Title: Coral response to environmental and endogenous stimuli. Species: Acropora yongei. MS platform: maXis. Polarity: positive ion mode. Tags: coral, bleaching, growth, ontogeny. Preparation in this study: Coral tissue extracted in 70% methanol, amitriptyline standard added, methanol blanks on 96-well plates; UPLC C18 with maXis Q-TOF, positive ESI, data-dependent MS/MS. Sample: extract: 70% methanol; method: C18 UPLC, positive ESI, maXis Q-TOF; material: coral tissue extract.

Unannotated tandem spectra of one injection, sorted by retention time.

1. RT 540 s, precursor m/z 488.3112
tall (over 30%) | 128.956, 129.984, 165.096, 166.087, 189.090, 200.131, 216.921, 263.237, 269.192, 302.174, 411.255, 445.250, 483.707, 485.376

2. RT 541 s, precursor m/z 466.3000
tall (over 30%) | 107.966, 111.038, 139.038, 151.092, 166.088, 193.080, 262.919, 282.271, 329.233, 353.139, 384.324, 435.296, 463.352, 464.432

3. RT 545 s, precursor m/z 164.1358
tall (over 30%) | 121.086, 134.095, 135.104, 149.120
medium (5 to 30%) | 94.065, 106.068, 120.080, 123.092, 134.829, 134.892, 135.172, 136.109, 148.114

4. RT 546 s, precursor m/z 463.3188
tall (over 30%) | 134.064, 200.952, 239.092, 239.174, 247.169, 279.128, 297.873, 319.215, 321.281, 337.121, 403.280, 425.335, 458.289, 461.297

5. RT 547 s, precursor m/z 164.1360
tall (over 30%) | 134.095, 135.103
medium (5 to 30%) | 107.071, 119.054, 119.069, 120.081, 121.087, 122.096, 130.064, 132.083, 134.064, 136.111, 148.140, 150.120

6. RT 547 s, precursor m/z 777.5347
tall (over 30%) | 184.074, 226.948
medium (5 to 30%) | 67.099, 105.115, 191.110, 254.109, 381.314, 443.351, 446.142, 469.277, 517.374, 540.903, 650.876, 772.461

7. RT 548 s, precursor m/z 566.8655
tall (over 30%) | 158.964, 226.951
medium (5 to 30%) | 93.064, 93.077, 148.930, 175.144, 181.069, 313.156, 371.265, 385.191, 447.324, 488.368, 491.319, 563.377

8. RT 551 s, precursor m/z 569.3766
tall (over 30%) | 158.963, 226.950, 430.294
medium (5 to 30%) | 97.072, 132.983, 149.061, 189.132, 191.064, 289.131, 339.298, 393.286, 394.290, 429.367, 442.422

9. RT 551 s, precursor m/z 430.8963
tall (over 30%) | 158.966, 429.294
medium (5 to 30%) | 109.100, 121.067, 187.028, 187.142, 192.190, 226.950, 259.021, 263.254, 311.278, 312.326, 345.274, 393.299

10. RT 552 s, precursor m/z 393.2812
tall (over 30%) | 149.023
medium (5 to 30%) | 150.025, 281.172
short (up to 5%) | 121.029, 122.030, 133.098, 134.939, 135.121, 147.112, 238.120, 282.172, 283.112, 376.275, 391.337

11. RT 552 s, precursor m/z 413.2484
tall (over 30%) | 171.004, 189.014, 301.138
medium (5 to 30%) | 107.082, 109.101, 111.122, 133.102, 150.127, 159.029, 159.117, 252.203, 302.141, 319.141, 410.474

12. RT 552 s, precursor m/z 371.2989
tall (over 30%) | 101.061, 111.044, 129.055
medium (5 to 30%) | 76.060, 100.990, 107.970, 110.057, 131.058, 147.069, 154.072, 160.138, 161.129, 170.963, 284.047

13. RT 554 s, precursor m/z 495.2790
tall (over 30%) | 158.964, 181.094
medium (5 to 30%) | 90.976, 164.926, 179.062, 226.950, 228.193, 256.275, 284.306, 380.333, 404.325, 429.288, 455.347, 475.382

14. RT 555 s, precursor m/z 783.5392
tall (over 30%) | 393.299, 413.267
medium (5 to 30%) | 184.073, 226.950, 253.175, 330.254, 378.906, 379.907, 386.232, 394.303, 395.303, 414.270, 415.269, 430.928

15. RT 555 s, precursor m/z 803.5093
tall (over 30%) | 413.264
medium (5 to 30%) | 184.075, 192.180, 226.952, 267.271, 284.101, 362.933, 414.264, 433.342, 468.348, 473.890, 518.492, 644.471, 801.530

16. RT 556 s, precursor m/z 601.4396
tall (over 30%) | 225.937, 226.953, 233.080, 239.233, 249.156, 257.161, 288.228, 394.314, 395.319, 399.365, 467.396, 505.327, 517.049, 599.394

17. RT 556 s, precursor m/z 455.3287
tall (over 30%) | 107.085, 140.959, 153.088, 185.878, 212.174, 217.152, 289.903, 301.153, 333.266, 343.262, 371.174, 413.270, 452.530, 453.350

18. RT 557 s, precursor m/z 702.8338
tall (over 30%) | 226.950, 362.926, 430.917
medium (5 to 30%) | 319.265, 360.315, 378.304, 393.297, 400.241, 438.506, 498.898, 561.848, 571.370, 643.389, 699.438

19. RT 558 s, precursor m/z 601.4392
tall (over 30%) | 133.067, 193.088, 226.946, 261.149, 289.238, 309.196, 343.227, 389.228, 467.346, 505.334, 513.374, 533.807, 566.427, 567.336

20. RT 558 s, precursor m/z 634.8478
tall (over 30%) | 226.949
medium (5 to 30%) | 158.963, 215.100, 227.099, 228.957, 276.245, 343.257, 362.924, 371.157, 431.302, 457.346, 534.386, 587.444, 631.416

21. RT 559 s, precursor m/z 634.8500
tall (over 30%) | 158.964, 226.950
medium (5 to 30%) | 93.067, 159.961, 212.136, 239.228, 361.236, 430.921, 485.367, 494.352, 539.421, 567.382, 631.397, 632.425

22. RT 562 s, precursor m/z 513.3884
tall (over 30%) | 107.969, 158.965, 175.952, 180.035, 181.089, 191.109, 226.953, 267.053, 446.380, 473.370, 492.257, 511.300, 511.359, 511.405

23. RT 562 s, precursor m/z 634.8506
tall (over 30%) | 158.963, 226.951
medium (5 to 30%) | 213.116, 227.107, 257.127, 294.945, 320.875, 340.195, 362.925, 377.173, 420.369, 430.910, 586.451, 588.372

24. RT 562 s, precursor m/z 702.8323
tall (over 30%) | 226.954, 362.923
medium (5 to 30%) | 119.050, 158.963, 175.058, 279.156, 417.924, 430.921, 438.528, 501.507, 524.494, 607.284, 623.472, 659.325

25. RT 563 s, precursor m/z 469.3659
tall (over 30%) | 95.089, 111.044, 137.060, 173.051, 185.085, 191.028, 194.932, 197.973, 212.207, 226.078, 226.959, 381.187, 427.350, 467.194

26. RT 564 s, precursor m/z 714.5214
tall (over 30%) | 262.253, 263.259, 280.264, 443.316, 516.482, 517.476, 518.489, 534.492, 697.540
medium (5 to 30%) | 233.228, 281.272, 504.476, 519.504, 520.494

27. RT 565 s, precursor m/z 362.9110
tall (over 30%) | 100.113, 101.113, 102.126, 109.100, 122.979, 125.096, 145.018, 158.961, 163.069, 177.169, 204.037, 227.946, 361.243, 361.270

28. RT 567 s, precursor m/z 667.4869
tall (over 30%) | 148.013, 226.955, 542.490, 543.493, 560.502
medium (5 to 30%) | 130.004, 158.977, 184.087, 262.251, 270.973, 349.277, 433.340, 561.504, 665.424

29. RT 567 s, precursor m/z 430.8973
tall (over 30%) | 158.965, 226.951
medium (5 to 30%) | 121.067, 123.048, 123.114, 124.870, 197.106, 211.150, 216.104, 227.953, 282.236, 393.304, 429.277, 429.310

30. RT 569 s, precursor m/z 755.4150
tall (over 30%) | 158.962, 226.953, 657.475, 658.470, 689.505
medium (5 to 30%) | 106.956, 184.081, 266.039, 278.183, 283.126, 404.930, 626.486, 688.459, 690.492

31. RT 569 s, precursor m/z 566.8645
tall (over 30%) | 158.965, 226.950
medium (5 to 30%) | 136.114, 138.881, 149.072, 197.083, 201.054, 262.252, 294.943, 298.911, 308.215, 379.325, 393.316, 497.331

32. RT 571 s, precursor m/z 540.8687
tall (over 30%) | 200.950
medium (5 to 30%) | 139.113, 158.958, 160.120, 201.957, 202.965, 266.961, 268.860, 323.135, 336.925, 404.905, 439.355, 538.358, 539.302

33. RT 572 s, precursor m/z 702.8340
tall (over 30%) | 226.952
medium (5 to 30%) | 149.062, 158.963, 200.946, 204.112, 205.192, 211.147, 227.955, 362.925, 438.513, 497.339, 498.822, 509.367, 633.437

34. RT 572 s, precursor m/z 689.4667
tall (over 30%) | 200.949, 226.944, 265.964, 293.090, 349.184, 352.905, 377.292, 403.161, 502.487, 507.372, 589.461, 645.376, 686.478, 687.483

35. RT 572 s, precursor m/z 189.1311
tall (over 30%) | 134.095, 149.118
medium (5 to 30%) | 94.065, 119.072, 123.090, 135.098, 135.886, 150.120, 159.102, 160.119, 161.104, 171.091, 173.106, 174.098

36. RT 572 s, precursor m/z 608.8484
tall (over 30%) | 200.953, 519.378
medium (5 to 30%) | 158.966, 163.119, 181.110, 231.073, 265.963, 277.140, 287.203, 336.929, 349.169, 399.406, 438.238, 465.231

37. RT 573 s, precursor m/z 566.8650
tall (over 30%) | 158.964, 226.952, 227.955
medium (5 to 30%) | 122.061, 129.985, 137.097, 217.114, 226.992, 227.145, 243.168, 257.245, 294.943, 431.358, 547.395

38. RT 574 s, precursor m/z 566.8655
tall (over 30%) | 226.951
medium (5 to 30%) | 134.068, 151.075, 155.051, 158.963, 193.130, 249.146, 256.963, 274.265, 292.269, 312.016, 437.204, 496.370, 565.364

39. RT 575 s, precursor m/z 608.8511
tall (over 30%) | 200.951
medium (5 to 30%) | 129.980, 139.073, 201.960, 226.949, 229.074, 252.124, 272.189, 336.941, 446.891, 541.403, 572.369, 577.379, 605.448

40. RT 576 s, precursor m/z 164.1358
tall (over 30%) | 134.094, 135.104
medium (5 to 30%) | 105.055, 106.063, 110.056, 117.067, 120.081, 121.089, 131.087, 136.104, 146.099, 148.110, 149.116, 150.117

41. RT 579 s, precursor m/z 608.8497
tall (over 30%) | 200.952, 336.928, 404.918, 472.898
medium (5 to 30%) | 158.963, 167.072, 226.951, 323.196, 431.313, 431.921, 465.218, 605.464, 605.508, 606.408

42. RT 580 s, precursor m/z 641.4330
tall (over 30%) | 109.100, 158.958, 226.950, 267.183, 336.919, 471.305, 502.498, 506.314, 507.317, 520.514, 540.493, 545.423, 639.388, 639.454

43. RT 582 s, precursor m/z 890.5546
tall (over 30%) | 226.947, 822.599, 823.613
medium (5 to 30%) | 158.959, 223.072, 407.203, 416.323, 420.049, 447.371, 592.425, 758.433, 824.596, 844.594, 887.481

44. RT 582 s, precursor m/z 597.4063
tall (over 30%) | 149.059, 158.964, 181.091, 197.074, 200.963, 226.951, 237.108, 265.189, 309.088, 340.366, 430.903, 564.862, 595.443, 595.505

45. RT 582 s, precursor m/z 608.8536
tall (over 30%) | 200.952
medium (5 to 30%) | 153.061, 157.093, 252.143, 279.168, 285.159, 287.786, 336.929, 407.749, 445.370, 475.372, 531.379, 572.336, 573.444

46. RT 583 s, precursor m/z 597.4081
tall (over 30%) | 158.964, 166.080, 184.073, 200.951, 226.954, 229.113, 243.938, 427.292, 428.259, 429.330, 466.815, 493.285, 525.409, 595.425

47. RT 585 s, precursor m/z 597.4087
tall (over 30%) | 139.111, 161.029, 200.953, 215.092, 216.915, 225.202, 265.958, 285.216, 315.203, 461.311, 464.411, 466.364, 488.906, 595.396

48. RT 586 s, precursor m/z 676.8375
tall (over 30%) | 184.076, 336.922, 404.911, 472.909
medium (5 to 30%) | 121.095, 200.952, 242.923, 362.926, 397.228, 470.879, 473.313, 540.887, 542.905, 617.422

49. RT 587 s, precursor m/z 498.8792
tall (over 30%) | 158.963, 226.951
medium (5 to 30%) | 90.972, 132.900, 160.098, 184.892, 189.015, 227.959, 240.271, 294.940, 413.273, 455.299, 466.330, 496.797

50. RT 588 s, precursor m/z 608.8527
tall (over 30%) | 200.951, 336.926
medium (5 to 30%) | 129.987, 173.117, 202.093, 208.113, 226.943, 270.980, 310.928, 471.311, 479.316, 521.307, 569.417, 606.415

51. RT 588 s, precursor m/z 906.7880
tall (over 30%) | 226.948, 362.925, 430.914, 498.895, 566.878, 566.889, 566.903, 903.606, 904.627
medium (5 to 30%) | 294.939, 431.912, 499.898, 566.381, 904.614

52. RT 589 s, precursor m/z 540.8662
tall (over 30%) | 200.951, 265.960, 336.928
medium (5 to 30%) | 202.957, 243.943, 251.085, 266.971, 292.120, 311.932, 339.026, 404.907, 427.303, 497.305, 539.205

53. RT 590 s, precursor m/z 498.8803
tall (over 30%) | 158.964, 226.950
medium (5 to 30%) | 90.975, 159.144, 159.965, 173.090, 195.090, 227.948, 229.083, 257.116, 315.149, 495.571, 497.353, 497.364

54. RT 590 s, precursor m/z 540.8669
tall (over 30%) | 200.952
medium (5 to 30%) | 135.003, 226.946, 265.961, 277.176, 284.110, 336.925, 377.275, 404.902, 430.918, 471.341, 500.345, 507.310, 539.325

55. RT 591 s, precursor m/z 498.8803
tall (over 30%) | 158.964, 226.949
medium (5 to 30%) | 90.978, 146.979, 150.032, 159.974, 161.141, 189.129, 222.086, 226.212, 226.984, 398.772, 496.592, 497.270

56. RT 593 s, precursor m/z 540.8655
tall (over 30%) | 200.953
medium (5 to 30%) | 158.959, 169.991, 197.969, 229.128, 269.131, 287.128, 289.151, 405.193, 407.214, 481.374, 497.275, 500.115, 538.864

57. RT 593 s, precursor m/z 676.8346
tall (over 30%) | 200.951, 226.952, 336.926
medium (5 to 30%) | 139.038, 216.946, 230.060, 263.254, 265.959, 268.942, 395.188, 404.912, 491.311, 608.378, 640.483

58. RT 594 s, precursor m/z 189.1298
tall (over 30%) | 134.096, 149.119
medium (5 to 30%) | 100.960, 107.068, 128.967, 135.099, 143.084, 144.086, 146.097, 149.151, 160.108, 161.104, 173.104, 174.125

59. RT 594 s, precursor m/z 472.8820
tall (over 30%) | 200.951, 471.342
medium (5 to 30%) | 129.984, 130.994, 226.949, 265.960, 268.994, 269.075, 336.923, 368.899, 396.284, 429.316, 470.392, 471.267

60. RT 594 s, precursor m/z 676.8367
tall (over 30%) | 226.947, 336.926, 404.909
medium (5 to 30%) | 161.015, 233.110, 265.947, 314.080, 338.917, 365.201, 430.914, 472.900, 539.391, 540.886, 673.426

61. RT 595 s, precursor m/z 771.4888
tall (over 30%) | 226.952, 362.925
medium (5 to 30%) | 131.046, 158.966, 199.091, 227.959, 228.953, 294.939, 430.915, 431.305, 472.901, 545.311, 673.398, 769.574

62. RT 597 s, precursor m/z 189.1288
tall (over 30%) | 134.096, 149.118
medium (5 to 30%) | 118.066, 118.970, 122.084, 124.030, 135.101, 143.078, 146.095, 148.108, 150.121, 159.087, 160.103, 187.126

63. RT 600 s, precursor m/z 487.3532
tall (over 30%) | 158.965, 216.926, 455.347, 456.351, 485.364
medium (5 to 30%) | 200.948, 226.948, 230.933, 270.978, 274.805, 350.169, 354.266, 408.882, 457.357

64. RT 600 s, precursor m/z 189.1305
tall (over 30%) | 134.096, 135.099, 149.118
medium (5 to 30%) | 68.950, 87.930, 119.058, 131.071, 132.069, 159.107, 160.107, 172.102, 173.108, 174.118, 175.131

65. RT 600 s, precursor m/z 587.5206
tall (over 30%) | 158.964, 200.953, 211.062, 226.952, 245.850, 306.194, 446.348, 473.360, 527.443, 528.443
medium (5 to 30%) | 125.027, 429.313, 584.362, 585.354

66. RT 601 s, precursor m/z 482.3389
tall (over 30%) | 480.550
medium (5 to 30%) | 127.150, 158.963, 176.080, 186.152, 189.049, 200.944, 228.266, 231.093, 301.147, 329.255, 333.108, 349.185, 443.338

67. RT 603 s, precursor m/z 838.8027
tall (over 30%) | 184.074, 226.948, 362.923, 430.911, 498.902, 636.892, 836.620
medium (5 to 30%) | 294.933, 295.008, 347.217, 422.887, 432.907, 566.875, 836.537

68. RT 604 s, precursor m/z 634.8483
tall (over 30%) | 226.951
medium (5 to 30%) | 158.963, 201.127, 227.957, 294.940, 352.114, 362.923, 404.314, 530.391, 542.870, 597.457, 613.494, 616.416, 632.524

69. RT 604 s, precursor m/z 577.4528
tall (over 30%) | 123.042, 226.950, 256.951, 265.183, 291.156, 291.244, 306.893, 441.240, 447.348, 510.357, 530.308, 544.365, 556.476, 575.403

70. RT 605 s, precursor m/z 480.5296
tall (over 30%) | 158.963, 166.980, 206.886, 210.145, 230.049, 251.122, 343.182, 393.191, 401.278, 421.145, 438.375, 442.165, 465.236, 477.320

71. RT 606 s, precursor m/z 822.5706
tall (over 30%) | 820.597
medium (5 to 30%) | 107.083, 145.925, 158.967, 184.071, 226.949, 226.981, 361.024, 430.911, 449.274, 498.930, 687.486, 757.560, 768.555

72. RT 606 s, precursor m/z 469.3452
tall (over 30%) | 200.951, 466.533, 467.537
medium (5 to 30%) | 129.992, 131.005, 158.956, 178.122, 226.952, 268.058, 336.788, 385.179, 399.087, 408.259, 466.805

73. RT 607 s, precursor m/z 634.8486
tall (over 30%) | 226.951
medium (5 to 30%) | 158.963, 176.977, 221.111, 294.941, 325.048, 362.919, 378.173, 433.343, 493.355, 547.394, 597.444, 632.521, 633.342

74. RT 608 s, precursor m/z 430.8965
tall (over 30%) | 149.095, 158.963, 165.088, 177.088
medium (5 to 30%) | 146.104, 163.109, 166.097, 187.150, 191.107, 201.122, 205.119, 219.135, 226.953, 261.188

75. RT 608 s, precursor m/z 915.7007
tall (over 30%) | 469.361, 470.365
medium (5 to 30%) | 226.948, 294.931, 336.955, 448.368, 466.315, 471.370, 540.883, 541.485, 675.257, 910.661, 913.467, 913.762

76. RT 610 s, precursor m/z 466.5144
tall (over 30%) | 107.968, 119.085, 131.083, 158.961, 161.086, 171.062, 175.112, 179.101, 195.112, 200.098, 270.321, 329.238, 464.204, 464.367

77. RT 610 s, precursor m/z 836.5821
tall (over 30%) | 226.953, 362.927, 430.915
medium (5 to 30%) | 256.963, 316.097, 363.936, 466.355, 480.532, 498.896, 498.906, 564.809, 566.886, 630.111, 833.486

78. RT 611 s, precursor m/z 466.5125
tall (over 30%) | 153.071, 158.967, 265.102, 270.325, 339.142, 410.282, 464.433
medium (5 to 30%) | 197.976, 201.088, 226.952, 385.169, 385.294, 435.207, 464.295

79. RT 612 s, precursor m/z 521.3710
tall (over 30%) | 123.121, 200.957, 207.135, 248.168, 290.219, 347.245, 355.216, 385.179, 385.267, 386.169, 433.361, 463.263, 484.801, 519.267

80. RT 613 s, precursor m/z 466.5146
tall (over 30%) | 129.986, 151.071, 158.967, 197.970, 202.145, 226.911, 237.117, 242.285, 271.317, 309.166, 333.165, 367.215, 464.300, 464.366

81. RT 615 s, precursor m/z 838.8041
tall (over 30%) | 158.965, 226.952, 362.929, 430.917, 498.902, 836.595
medium (5 to 30%) | 129.990, 210.088, 294.947, 431.922, 509.378, 566.898, 655.570, 672.421

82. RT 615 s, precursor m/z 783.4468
tall (over 30%) | 158.960, 184.074, 200.950, 226.952, 249.158, 270.974, 294.940, 488.864, 567.014, 685.505, 686.512, 725.538, 781.392, 781.535

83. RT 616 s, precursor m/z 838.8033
tall (over 30%) | 226.950, 362.931, 430.917, 498.901
medium (5 to 30%) | 227.954, 265.962, 294.940, 295.054, 333.209, 352.237, 410.371, 411.146, 431.911, 700.541

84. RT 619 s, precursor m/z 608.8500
tall (over 30%) | 200.952, 226.949
medium (5 to 30%) | 171.068, 199.027, 201.953, 267.056, 268.973, 310.933, 321.239, 336.931, 502.894, 524.399, 574.446, 590.506

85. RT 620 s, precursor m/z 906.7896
tall (over 30%) | 226.951, 362.926, 430.915, 498.905, 566.899
medium (5 to 30%) | 265.968, 294.935, 364.931, 431.923, 464.910, 469.374, 475.261, 634.874, 728.537

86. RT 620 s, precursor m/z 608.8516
tall (over 30%) | 200.952
medium (5 to 30%) | 129.987, 135.004, 158.967, 270.273, 270.957, 271.111, 311.923, 336.926, 339.179, 380.916, 560.379, 571.419, 605.491

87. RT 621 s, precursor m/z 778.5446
tall (over 30%) | 184.073, 226.955, 430.920, 505.211
medium (5 to 30%) | 104.109, 129.987, 221.114, 244.927, 253.102, 260.100, 363.932, 583.868, 720.440, 776.555

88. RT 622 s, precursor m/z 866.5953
tall (over 30%) | 184.071, 197.976, 201.036, 226.950, 276.938, 295.696, 404.337, 404.367, 430.905, 474.378, 590.440, 666.474, 667.463, 848.630

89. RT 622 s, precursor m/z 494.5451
tall (over 30%) | 158.968, 242.278, 270.310, 307.150, 309.131, 339.163, 362.343, 393.185, 404.849, 405.241, 423.167, 427.279, 492.321, 492.405

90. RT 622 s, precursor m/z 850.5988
tall (over 30%) | 158.968, 226.949, 270.976, 305.168, 430.952, 445.361, 447.881, 478.410, 582.473, 582.863, 655.362, 836.556, 847.514, 847.593

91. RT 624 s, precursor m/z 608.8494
tall (over 30%) | 200.950
medium (5 to 30%) | 158.957, 174.935, 174.961, 226.949, 310.926, 336.919, 375.925, 525.182, 538.397, 571.418, 573.432, 574.443, 606.537
